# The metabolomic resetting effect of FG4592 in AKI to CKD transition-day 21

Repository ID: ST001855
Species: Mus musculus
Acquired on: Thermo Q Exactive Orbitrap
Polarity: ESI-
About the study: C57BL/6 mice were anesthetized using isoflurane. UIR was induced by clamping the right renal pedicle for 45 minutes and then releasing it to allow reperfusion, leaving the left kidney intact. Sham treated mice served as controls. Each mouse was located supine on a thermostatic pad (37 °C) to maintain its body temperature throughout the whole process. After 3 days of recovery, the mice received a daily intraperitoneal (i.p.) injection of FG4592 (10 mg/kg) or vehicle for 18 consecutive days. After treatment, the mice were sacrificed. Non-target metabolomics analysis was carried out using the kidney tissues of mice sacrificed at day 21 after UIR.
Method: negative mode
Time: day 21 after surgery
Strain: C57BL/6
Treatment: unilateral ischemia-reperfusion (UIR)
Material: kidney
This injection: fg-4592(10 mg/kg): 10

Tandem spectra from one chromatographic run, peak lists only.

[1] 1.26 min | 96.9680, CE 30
78.957 = 1000, 96.968 = 228

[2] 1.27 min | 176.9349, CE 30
78.957 = 1000, 158.924 = 354, 176.935 = 477

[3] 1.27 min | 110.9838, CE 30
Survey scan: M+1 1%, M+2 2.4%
78.958 = 1000, 110.984 = 64

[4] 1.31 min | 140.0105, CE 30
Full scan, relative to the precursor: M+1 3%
78.957 = 1000, 140.011 = 80

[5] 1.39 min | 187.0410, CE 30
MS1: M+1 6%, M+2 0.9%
71.012 = 14, 114.023 = 16, 115.019 = 179, 187.041 = 1000

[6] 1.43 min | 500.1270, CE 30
124.006 = 1000, 125.010 = 38, 126.002 = 53, 249.022 = 96

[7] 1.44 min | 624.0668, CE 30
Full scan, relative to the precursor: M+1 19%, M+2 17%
124.006 = 1000, 249.022 = 567

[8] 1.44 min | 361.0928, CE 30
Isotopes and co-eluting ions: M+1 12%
124.006 = 1000

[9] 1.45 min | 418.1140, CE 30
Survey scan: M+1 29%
124.006 = 1000, 271.005 = 137

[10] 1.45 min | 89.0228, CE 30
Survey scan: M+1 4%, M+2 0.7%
71.012 = 28, 87.007 = 17, 89.023 = 1000

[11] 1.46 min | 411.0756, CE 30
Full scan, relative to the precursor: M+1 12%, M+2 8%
112.984 = 33, 124.006 = 1000, 191.994 = 72, 196.028 = 129, 286.061 = 375

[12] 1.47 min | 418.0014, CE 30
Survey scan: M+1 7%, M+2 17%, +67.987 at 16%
112.984 = 141, 118.050 = 53, 124.006 = 1000, 128.034 = 34, 145.061 = 60, 271.004 = 127
